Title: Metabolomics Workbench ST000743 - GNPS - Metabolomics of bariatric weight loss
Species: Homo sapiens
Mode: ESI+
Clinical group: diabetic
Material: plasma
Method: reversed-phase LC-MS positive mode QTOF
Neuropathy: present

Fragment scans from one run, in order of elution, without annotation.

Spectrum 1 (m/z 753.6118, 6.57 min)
570.522(58.7)
580.537(6.5)
694.516(100.0)

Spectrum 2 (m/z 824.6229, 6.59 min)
184.073(15.8)
185.077(2.1)
766.575(69.9)
824.612(100.0)

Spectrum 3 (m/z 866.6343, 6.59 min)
184.073(9.8)
808.586(100.0)
866.643(23.9)

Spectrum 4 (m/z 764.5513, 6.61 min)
146.981(0.9)
184.073(1.3)
559.503(0.9)
579.533(42.7)
581.492(1.6)
623.505(1.4)
705.483(15.2)
756.553(0.9)
764.555(100.0)

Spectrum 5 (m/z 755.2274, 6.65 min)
184.069(4.0)
327.290(8.0)
328.288(10.4)
613.513(11.7)
614.524(100.0)
696.551(2.0)
753.144(2.6)

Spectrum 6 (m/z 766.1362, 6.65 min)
184.074(85.6)
526.328(3.8)
580.541(5.3)
581.540(5.5)
625.523(100.0)
707.502(6.6)
760.584(10.5)

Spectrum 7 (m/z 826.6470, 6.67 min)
184.074(21.3)
768.588(79.4)
826.643(100.0)

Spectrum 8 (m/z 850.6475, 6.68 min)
184.073(14.1)
185.077(2.5)
760.606(4.2)
761.601(6.0)
762.578(7.2)
762.628(3.3)
763.591(25.6)
782.550(5.1)
782.565(2.5)
791.566(2.5)
792.595(100.0)

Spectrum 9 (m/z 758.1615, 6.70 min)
124.999(2.6)
184.073(100.0)
185.075(7.4)

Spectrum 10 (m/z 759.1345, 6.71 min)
125.000(3.1)
184.073(100.0)
185.076(14.7)
740.614(2.5)

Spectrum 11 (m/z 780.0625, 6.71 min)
184.073(40.6)
478.328(6.5)
479.335(2.0)
504.343(8.5)
505.328(0.8)
505.352(2.5)
526.320(1.0)
526.342(0.9)
577.515(2.2)
578.529(1.7)
596.539(2.4)
638.931(1.0)
639.536(3.7)
651.941(2.5)
720.519(1.9)
720.552(0.9)
740.490(0.9)
760.577(3.7)
761.582(1.3)
780.057(100.0)

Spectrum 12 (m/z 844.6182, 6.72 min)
184.072(13.6)
760.585(1.9)
761.586(10.3)
786.596(5.5)
844.621(100.0)

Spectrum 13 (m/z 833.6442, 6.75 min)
184.073(100.0)
466.273(7.2)
650.521(23.6)
760.581(29.7)
773.506(6.6)
774.507(42.9)
810.595(6.1)
831.933(5.9)

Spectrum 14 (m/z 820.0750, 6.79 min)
184.073(100.0)
185.075(3.5)
760.584(4.0)
761.589(45.5)
762.588(6.8)
786.624(2.5)
787.596(3.5)
788.601(3.3)
810.608(9.5)
811.606(18.7)
812.601(4.7)
812.629(2.5)
820.077(2.5)

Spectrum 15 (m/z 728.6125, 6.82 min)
236.237(15.3)
254.250(2.2)
264.268(20.3)
282.283(2.3)
293.307(2.0)
337.276(10.6)
337.299(3.5)
338.281(16.9)
339.280(16.1)
390.276(4.1)
390.292(2.4)
391.282(6.4)
392.286(4.6)
461.283(3.8)
518.522(3.2)
530.522(6.2)
530.541(5.8)
532.551(8.2)
548.546(50.4)
566.533(2.1)
566.560(3.5)
585.506(5.0)
586.527(4.1)
587.534(62.0)
710.588(100.0)
711.497(4.2)

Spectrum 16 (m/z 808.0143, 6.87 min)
146.981(2.6)
184.073(56.0)
185.076(5.4)
465.245(2.1)
603.534(6.5)
625.516(24.1)
749.506(34.4)
786.596(72.4)
787.602(100.0)
788.607(33.8)

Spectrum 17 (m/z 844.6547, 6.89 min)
184.073(11.5)
786.601(100.0)
844.646(31.6)

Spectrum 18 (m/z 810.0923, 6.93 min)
125.000(3.6)
184.073(100.0)
808.011(5.6)
808.582(2.3)

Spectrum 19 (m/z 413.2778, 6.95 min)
86.098(3.0)
163.011(5.6)
301.136(10.8)
301.154(2.4)
319.195(100.0)
320.198(41.8)
321.207(8.8)
322.228(2.3)
323.230(4.1)
396.412(6.3)

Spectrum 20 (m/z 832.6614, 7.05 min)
184.073(12.5)
627.531(2.7)
649.514(33.0)
745.597(4.7)
773.508(36.6)
774.599(100.0)

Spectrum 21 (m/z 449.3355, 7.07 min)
59.063(45.6)
449.339(100.0)

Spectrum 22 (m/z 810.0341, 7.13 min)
124.999(2.5)
184.072(100.0)
185.078(2.0)
524.366(2.1)
626.528(2.6)
626.577(2.2)
750.507(2.2)
750.549(4.7)
750.589(2.5)

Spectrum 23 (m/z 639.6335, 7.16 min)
88.113(19.1)
264.267(3.9)
283.263(4.1)
284.267(2.2)
311.297(2.9)
510.201(0.5)
516.503(2.2)
534.529(10.7)
552.523(4.0)
552.574(1.7)
553.292(1.1)
621.579(0.6)
622.303(4.7)
622.331(5.7)
639.626(100.0)

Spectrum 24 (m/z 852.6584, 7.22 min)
184.072(14.8)
574.522(3.5)
765.614(2.4)
794.607(100.0)

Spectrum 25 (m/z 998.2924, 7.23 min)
221.081(2.0)
223.059(0.9)
266.993(1.4)
281.049(5.7)
297.080(2.0)
341.018(5.3)
355.072(14.2)
371.103(18.2)
415.040(1.9)
429.090(14.2)
445.116(7.1)
445.138(1.1)
503.092(2.0)
503.112(4.4)
519.127(2.1)
519.154(1.1)
579.531(6.5)
651.141(0.7)
720.548(3.6)
720.575(1.1)
741.196(1.9)
921.578(1.5)
940.651(0.8)
963.223(2.5)
963.256(5.1)
963.295(3.2)
981.605(0.8)
998.286(100.0)

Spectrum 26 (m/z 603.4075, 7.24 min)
88.114(6.2)
262.252(58.9)
585.571(100.0)

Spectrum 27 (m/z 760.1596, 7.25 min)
125.000(2.6)
184.073(100.0)
185.076(7.8)

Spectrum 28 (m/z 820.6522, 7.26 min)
184.073(36.9)
762.602(100.0)
807.632(7.7)

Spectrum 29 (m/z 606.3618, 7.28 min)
159.079(7.6)
205.040(6.6)
213.163(6.9)
214.166(6.9)
215.142(16.4)
216.146(14.2)
223.051(39.7)
224.054(21.4)
241.061(11.3)
243.173(8.6)
244.176(8.4)
271.205(33.3)
272.209(45.8)
279.114(100.0)
280.117(84.6)
297.125(17.6)
298.128(15.9)
335.177(67.1)
336.181(87.7)
343.085(14.3)
344.089(11.5)
361.095(7.9)
362.098(7.4)
438.128(8.1)
493.188(6.8)
494.192(22.5)
550.256(36.8)
604.383(10.2)

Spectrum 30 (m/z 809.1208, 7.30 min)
86.098(3.4)
124.999(3.3)
184.073(100.0)
185.077(5.5)
580.540(3.4)
581.540(5.4)
624.574(15.0)
625.570(43.9)
626.560(4.9)
626.579(4.4)
627.520(4.1)
650.582(3.6)
667.563(8.2)
668.570(8.6)
721.546(7.7)
748.559(16.2)
749.566(73.1)
750.517(3.2)
750.558(13.4)
751.536(3.2)
773.481(4.3)
774.545(3.2)
784.587(25.5)
785.656(6.5)
788.619(11.3)
789.607(5.5)
796.606(8.8)
807.050(5.6)
